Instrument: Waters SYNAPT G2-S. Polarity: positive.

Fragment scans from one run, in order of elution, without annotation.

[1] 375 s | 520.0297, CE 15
strong (>30%): 507.2006 503.2675 493.9322 490.2808 486.7094 480.2635 477.6528 473.2878 471.2469 470.2679 455.6840 418.7271 405.1931 403.9977 395.8664 393.8914 392.1666 360.6712 356.0298 343.1707 336.2060 333.7964 329.2538 314.0316 310.0715 304.8939 301.0632 242.1970 214.9410 214.0766 177.0236 159.0919 136.0711 136.0588 121.0647 105.0712

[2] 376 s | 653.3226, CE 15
strong (>30%): 653.3192 649.3104 648.0108 647.3266 645.2819 634.1644 632.9249 632.3240 630.5981 630.3010 630.2126 626.9576 620.8506 609.2465 591.5295 587.3204 587.2634 572.7525 563.7946 521.2134 519.2552 516.2347 515.6740 496.2954 495.7312 423.8905 417.2881 413.8112 353.1703 269.1232 231.0421 199.0699 173.0623 171.0791 129.0999 120.0824

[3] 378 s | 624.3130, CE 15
strong (>30%): 624.3109 615.3458 615.2953 606.9694 597.7548 594.2780 591.3380 588.3243 575.3271 574.1149 571.1213 568.7844 556.7753 552.2786 536.7964 503.2775 487.5602 480.2337 472.1814 471.7557 446.6921 445.8595 252.1506 247.0291 235.0254 211.1405 180.1006 176.9833
medium (5-30%): 568.2504 505.2522 494.2816 480.7116 352.7280 319.0681 255.1150 245.8853

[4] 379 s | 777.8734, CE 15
strong (>30%): 776.3694 776.1348 775.0139 774.5350 773.8577 773.6769 773.3761 772.6832 771.7004 768.8771 763.3660 762.5981 758.7177 754.2490 753.0707 752.5178 748.4141 739.8967 736.6424 732.3313 728.2568 721.5651 718.6022 706.8247 694.7378 689.2124 648.9096 644.7906 621.0007 603.2483 547.2685 418.2040 383.1541 344.6578 185.1031 143.1210

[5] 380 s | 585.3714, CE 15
strong (>30%): 585.3647 583.6363 573.1133 571.9037 555.9337 551.7648 539.2372 527.7275 527.0677 514.7582 495.1275 471.9688 446.1938 441.1561 438.2478 432.2601 340.0564 314.7994 306.0514 259.1100 129.1032 102.0915
medium (5-30%): 565.6337 560.9233 547.1900 528.9760 526.2750 446.0615 391.0576 292.0428 272.8675 186.0890 185.0540 139.0878 129.1330 110.0739

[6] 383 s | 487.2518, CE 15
strong (>30%): 469.1629 456.2342 448.4788 447.0484 424.2494 422.2303 417.2827 380.1642 374.1335 348.7212 341.1484 319.1479 310.2260 310.0462 299.1433 288.0112 261.0334 256.0898 242.1006 236.1727 227.1012 216.0438 213.0881 195.0803 181.1041 181.0957 167.1017 154.0872 151.1265 145.0892 142.0883 130.0509 129.0999 126.0555 120.0798 115.0889

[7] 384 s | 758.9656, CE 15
strong (>30%): 757.3708 757.3312 757.2889 745.7506 734.9869 728.0057 722.8867 707.2648 706.0041 692.8068 665.9987 661.3024 658.0122 656.9460 648.9130 642.3568 640.2866 618.7762 597.0065 591.6467 578.2652 577.8372 569.1283 566.2332 561.5779 555.6101 543.9995 531.2396 518.8751 478.7281 407.2550 286.1431 245.0747 217.0847 213.8360 136.0753

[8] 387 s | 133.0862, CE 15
strong (>30%): 121.0932 120.0353 119.0351 113.8788

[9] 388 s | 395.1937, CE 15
strong (>30%): 379.1939 376.1978 361.1852 348.2011 346.1806 345.2435 343.0804 336.1587 333.2038 325.1489 316.1790 307.8033 307.1270 263.1789 250.1649 250.1185 246.7629 237.1176 233.1328 219.0756 218.9196 192.2147 191.0407 173.0727 170.0405 164.0936 160.0763 152.9895 145.1482 142.0874 139.0889 133.0756 129.1015
medium (5-30%): 256.0515 234.1265 164.0390

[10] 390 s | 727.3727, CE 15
strong (>30%): 727.3779 725.3638 724.0364 722.9612 718.0600 704.4081 697.3287 696.3276 683.9206 669.3409 668.2709 656.0256 655.6948 655.3505 650.0119 646.8155 585.3243 556.2019 525.6331 505.9235 492.2585 485.7957 297.1525 169.0977 141.1008 110.0714
medium (5-30%): 717.3826 705.0933 699.7217 698.7771 644.9949 562.8127 467.2760 459.1482 409.2154 115.0879

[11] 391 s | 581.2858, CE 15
strong (>30%): 581.2775 574.7565 574.7490 562.3042 561.2511 559.2953 554.2319 548.2350 531.7711 523.6921 518.2604 512.1472 501.2445 501.0039 497.7178 456.4634 456.2509 447.2612 432.2075 426.3091 422.4517 418.2543 393.9639 332.0378 309.0375 285.1038 207.1210 206.8926 195.0746 167.0822 159.0906 150.0124 129.1021 127.0510 115.0870 110.0697

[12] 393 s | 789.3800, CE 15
strong (>30%): 789.3708 754.3651 676.9767 511.2106
medium (5-30%): 783.6981 782.9116 780.0377 779.0468 779.0290 770.0054 769.3330 761.9904 751.3539 749.2839 748.6333 746.3766 743.6721 738.2926 733.3549 731.3846 719.3773 718.8446 718.3337 707.6448 693.2745 689.6710 650.2910 603.2170 592.7877 518.8512 425.1151 380.1563 360.1320 251.0644 183.1520 136.0603

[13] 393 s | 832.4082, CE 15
strong (>30%): 827.9107 827.6969 818.6171 817.3813 815.7682 805.3819 804.8920 798.5811 794.4178 793.9893 788.3015 782.3369 780.3488 779.5802 778.8252 769.3742 766.6289 750.3789 749.2784 745.0513 719.8088 716.6796 714.3620 687.0531 642.3513 598.2816 571.3031 564.0836 530.7939 519.8148 511.7019 439.8924 333.0565 330.1455 196.1147 147.0582

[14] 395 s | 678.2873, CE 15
strong (>30%): 147.0916
medium (5-30%): 678.2904 678.2787 666.3557 663.2805 657.8480 640.9893 635.7574 623.0072 612.6804 610.4962 603.3045 596.6317 593.3431 584.1299 543.0316 510.4925 456.7345 456.7249 442.2031 400.1763 378.6828 359.1074 359.0961 268.1436 155.0820 153.0379 148.0955
weak (<5%): 648.2744 634.3050 607.9276 601.8981 561.7815 543.5385 431.7626 362.6772

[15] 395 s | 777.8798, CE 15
strong (>30%): 773.8671 769.9880 769.4833 768.3223 767.3568 765.7659 760.9656 752.3173 744.0189 742.5945 740.2189 734.2897 733.3185 732.3250 729.3864 726.3123 717.9265 694.3427 681.8387 672.5995 626.8305 583.2352 555.1688 550.8874 543.3154 510.7399 504.8150 462.9175 461.2230 316.1100 288.1175 227.0643 204.0788 159.0749 129.0681 120.0791

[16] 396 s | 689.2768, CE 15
strong (>30%): 682.3142 670.1207 668.6036 655.8162 649.3329 649.0541 647.2588 646.3480 634.2457 630.2795 627.0947 618.9033 616.2352 606.2943 605.0209 574.7761 574.2284 573.7200 551.9356 416.0190 222.8100 187.1127 129.1024
medium (5-30%): 679.8649 669.3248 666.3455 646.2511 630.8527 599.2674 591.7916 573.2874 533.2962 510.2353 479.8781 445.1110 197.1291

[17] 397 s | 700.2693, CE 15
strong (>30%): 700.2714 696.5502 694.0106 688.3058 686.9402 671.4947 670.2836 669.2143 658.8401 658.2512 657.7864 657.7440 651.2932 650.1763 644.7518 623.7606 611.7593 598.9045 569.2339 537.6006 501.2373 475.7185 437.2184 392.9863 386.2054 368.1537 333.1474 332.1372 312.2125 283.0816 256.1318 249.0973 228.1352 185.0917 169.0951 110.0720

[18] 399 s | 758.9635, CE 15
strong (>30%): 755.9611 751.8824 751.2532 749.3252 747.3531 745.1487 744.2669 741.3474 737.5913 733.3412 733.3020 730.0967 716.2894 710.9636 708.8639 702.3582 696.0105 695.6857 685.0968 682.7037 681.8672 673.3280 658.3375 601.2604 569.6614 482.2722 424.1738 397.1835 316.1093 301.7471 268.1287 227.8651 227.0638 207.0875 172.1062 155.0804

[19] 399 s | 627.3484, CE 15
strong (>30%): 627.3479 624.8297 619.0090 615.6600 613.1292 605.8439 605.8287 605.3427 605.3184 605.3007 596.2598 574.8046 574.3189 573.9612 567.7318 565.9052 380.8493 169.0972 127.0474
medium (5-30%): 625.0609 613.2261 608.7392 583.2967 576.0842 571.9485 561.8125 554.0416 553.3226 542.2726 526.3069 448.2039 344.8102 324.2132 136.0736 115.0878 110.0707

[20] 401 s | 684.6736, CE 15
strong (>30%): 684.6830 684.6674 652.3478 647.0092 646.6749 646.3404 646.0090 626.3280 586.6688 511.3251 250.1197 208.1072
medium (5-30%): 652.3333 652.0207 652.0085 646.9667 641.0135 638.7231 637.0104 627.0085 626.9950 626.6710 590.9874 586.3279 585.9947 585.9849 580.6633 512.3243 511.3152 458.2725 383.2303 264.1303 251.1133 195.1098 129.1025 110.0718

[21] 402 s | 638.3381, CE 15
strong (>30%): 638.3315 635.3324 621.3280 595.3167 594.3040 580.6616 577.3058 575.2715 549.7900 536.9469 505.2198 492.2285 478.2386 475.2570 439.2410 433.2718 427.5043 327.2003 199.1089 167.1155 130.0513 129.1032
medium (5-30%): 626.3057 594.3194 577.2931 573.2153 554.7760 554.6813 552.2883 550.2784 510.2386 379.1869 289.0710 252.0956 199.0729 159.0940

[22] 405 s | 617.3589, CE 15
strong (>30%): 617.3649 617.3517 578.6946 253.1628
medium (5-30%): 611.5612 608.2408 598.3046 598.1282 596.2536 595.5201 577.1439 574.6105 574.2605 563.8026 561.3214 551.8758 540.7112 539.8932 528.0123 527.2670 509.4592 489.1017 482.6974 478.9366 471.2445 470.3055 399.2376 382.1141 322.0026 310.1715 245.0571 227.1000 217.0995 195.1160 159.1094 129.1016

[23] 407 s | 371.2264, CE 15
strong (>30%): 362.0572 330.0926 296.7943 295.1450 285.1253 254.1123 253.1631 244.1652 239.0821 226.1147 185.0975 177.1124 174.0025 169.1360 155.0796 153.1056 149.0966 130.0487 129.1008 124.0870 121.0843 112.0859 112.0765
medium (5-30%): 341.0258 339.1921 273.8016 268.8712 252.1761 244.7807 223.1601 211.1590 195.1100 171.0804 158.1308 157.1101 130.1034

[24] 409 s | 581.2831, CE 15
strong (>30%): 569.5947 567.7243 566.2795 564.1877 558.2512 552.2499 544.9221 544.9019 539.0284 537.8887 529.2061 509.1039 500.7219 498.2345 477.8103 435.7492 434.7100 426.4090 419.1906 397.6852 396.6819 393.6818 368.2693 253.1186 245.0679 241.0969 241.0757 232.2126 230.1051 194.1298 173.1297 167.0798 141.1022 130.0666 130.0514 129.1024

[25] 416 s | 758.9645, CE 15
strong (>30%): 757.3893 751.9664 750.9361 749.3137 744.0287 742.8165 737.3922 737.2515 735.7416 728.3846 712.2542 708.7653 679.2882 638.2846 625.5630 601.7024 592.3123 584.2805 496.2520 446.2216 400.1941 387.1513 267.8833 245.0769 237.0878 227.0680 227.0639 187.0731 167.0800 159.0772 130.8439 129.1038

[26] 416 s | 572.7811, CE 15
strong (>30%): 570.8743 568.2872 567.5195 520.9581 512.0269 479.1837 339.7157 227.1162 223.1574 200.1012 129.1027 110.0696
medium (5-30%): 569.2743 567.3102 547.9010 546.0074 541.0219 540.7742 526.4904 511.2665 500.2172 493.7306 487.2577 461.0653 459.1386 446.8629 426.7347 287.1439 282.0526 272.1309 260.0854 235.0421 229.0747 175.0902 136.0744 120.0829

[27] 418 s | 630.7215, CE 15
strong (>30%): 630.7150 627.7286 625.2769 625.0049 622.0908 608.8100 608.7639 604.2332 594.0646 591.3204 589.4189 588.8993 585.3055 583.6857 581.2868 578.9517 577.2017 566.1913 562.3135 536.2789 532.7746 524.2757 513.8796 490.6549 459.8953 447.2410 433.2029 416.8807 369.2256 346.2155 307.0775 291.1499 205.0986 169.0987 129.1030 112.0887

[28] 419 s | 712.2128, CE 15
strong (>30%): 712.2141 709.9375 709.6342 709.4227 708.5221 705.6255 705.1116 704.3169 697.6945 697.0712 694.6392 665.5540 664.5560 660.9310 660.5493 659.5489 659.3369 659.1404 655.7518 651.7306 643.1633 642.5170 641.9298 639.4060 639.3295 639.2760 626.2782 612.6697 593.6711 540.7570 525.2662 467.2438 453.1911 240.1333 198.1237 129.1014

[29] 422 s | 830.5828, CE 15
strong (>30%): 483.0628
medium (5-30%): 830.5798 827.6060 826.4398 815.3840 808.8267 808.7058 807.8415 804.3382 800.8424 799.1334 786.8071 785.3560 784.8010 775.1440 774.8148 773.6298 764.7195 751.9338 747.1307 734.2516 690.3601 682.6606 676.2551 659.3176 652.3044 616.3145 560.2814 492.6691 256.1318 146.0609 142.9483 129.1028

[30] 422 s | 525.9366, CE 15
strong (>30%): 508.5865 503.9195 503.5814 495.2234 419.2088 403.7651 401.2801 381.6952 345.1239 340.2102 243.1158 226.1495 216.1141 183.1482 136.0780 129.1034 129.0667 110.0738
medium (5-30%): 518.7280 501.8347 468.9524 458.9420 444.8961 403.2801 395.1664 348.7048 333.1349 290.1911 285.1822 284.1194 253.9996 250.1600 226.1211 202.1217 185.0962 110.0697

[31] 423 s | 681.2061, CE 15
strong (>30%): 677.3504 674.3360 672.6453 661.7285 658.8066 657.9231 650.8528 643.2947 641.8430 639.2739 639.2608 636.6047 628.2903 624.7863 622.8273 614.3102 610.0317 596.6491 594.2383 591.6328 585.1686 562.2574 550.7240 546.2555 527.9250 510.7552 437.1644 430.9884 381.8869 231.0417 224.0594 181.0642 166.0821 129.1030 127.0953 110.0715

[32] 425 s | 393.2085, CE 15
strong (>30%): 393.2104
medium (5-30%): 354.1868 353.0359 352.1455 350.1586 347.0326 336.0876 330.0107 317.1551 311.8097 310.8071 309.1073 305.1425 279.8813 277.1571 268.8738 265.1057 258.8269 255.1698 250.1325 216.8307 211.1552 209.0993 180.0793 178.1326 171.9586 156.0763 149.0237 136.0618 129.0678 129.0645 120.0801 110.0727
weak (<5%): 267.1076 254.8426 138.0078

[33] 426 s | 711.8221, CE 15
strong (>30%): 711.8151 690.1283 684.8118 671.8345 664.0498 658.7805 653.9804 611.4949 606.7867 129.1013
medium (5-30%): 708.5720 708.3456 703.7148 700.2779 696.7545 688.5567 664.0252 660.3257 658.9420 657.6578 654.1006 653.0959 645.2847 640.6895 638.3174 631.4492 605.5811 577.2383 462.1807 402.2300 323.1352 271.0762 250.0958 230.1096 212.1062 110.0689

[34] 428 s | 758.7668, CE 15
strong (>30%): 739.0114 703.8395 660.8211 316.1124 288.1180 245.0814 227.0660 199.0715 189.0864 169.0959 159.0779 157.0635 129.1021 110.0710
medium (5-30%): 756.3778 754.8638 743.3110 741.8004 706.5684 701.3431 700.3333 693.8417 670.8525 568.3039 508.2660 470.4374 328.1715 318.1163 317.1138 284.1237 187.0706 159.0726 153.0677 126.0570 116.0911 112.0389

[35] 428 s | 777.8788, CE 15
strong (>30%): 776.3715 773.8666 773.5952 770.8215 767.1209 765.0225 764.4048 763.3990 736.6733 731.7606 727.6027 719.7389 683.3580 672.4769 586.5966 584.8158 387.1519 317.1182 316.1126 288.1205 270.1402 245.0763 227.0657 199.0733 181.0584 161.0938 159.0739 143.1160 112.0382
medium (5-30%): 733.1298 698.1110 639.8287 619.6943 440.2126 400.2899 331.6724

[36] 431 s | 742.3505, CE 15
strong (>30%): 742.3444 740.0026 739.6871 734.6625 731.3765 730.8063 730.3179 730.1052 728.9360 722.4164 721.0601 711.8132 708.2374 705.1652 698.9487 690.8799 670.5500 665.7305 664.2598 663.3048 657.7896 650.9460 647.5024 631.6367 605.3254 588.2147 580.2037 526.7089 427.1364 413.2240 328.1667 283.1270 219.0835 177.1026 157.0993 115.0825

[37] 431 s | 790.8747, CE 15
strong (>30%): 787.3452 787.0585 780.0433 777.0134 769.0977 766.2797 759.6323 759.0898 758.0739 743.5302 730.8658 724.6813 713.1775 711.5799 685.9779 677.2440 675.3425 665.6313 655.1190 651.2419 642.5249 637.8613 632.3093 613.3926 602.2812 556.7224 464.2854 436.8907 424.2025 400.0133 346.6957 345.1474 217.0824 215.1424 185.0929 173.1286

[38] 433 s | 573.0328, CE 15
strong (>30%): 573.0345 543.7740 540.7834 512.0229 511.5155 511.2566 505.2256 428.8947 413.1334 406.6726 250.1988 212.1394 129.1027 104.0561
medium (5-30%): 562.7534 562.5136 540.7700 537.6057 522.8058 515.1296 511.2673 508.7587 507.2543 500.2669 482.8041 405.2227 385.2184 366.1695 351.6699 350.2005 342.8671 295.0912 252.1599 230.1112 224.8364 112.0877

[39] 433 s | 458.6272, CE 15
strong (>30%): 446.4682 445.7923 441.1969 418.0877 417.2588 412.7048 380.2893 373.7104 371.2372 369.8629 369.2496 305.3800 302.9489 300.6841 291.3104 286.2729 281.0327 264.1231 258.1063 246.1355 245.0637 227.0996 213.0884 207.1225 197.0607 195.8863 185.0908 174.0967 172.0751 171.1121 165.1128 130.0682 129.1045 120.0820 115.0867 110.0722

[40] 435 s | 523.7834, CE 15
strong (>30%): 523.7804 517.7455 514.5200 499.7267 487.1842 479.7118 441.8724 406.7094 406.2794 392.7263 333.7827 271.1340 259.1633 252.1344 247.3114 207.0948 169.0971 159.0938 130.1054 130.0511 129.1038 110.0726 101.1100
medium (5-30%): 484.9290 468.2310 422.7248 386.7002 368.0956 332.2045 294.1479 286.7477 256.0934 136.0774 136.0605 112.0893 102.0915
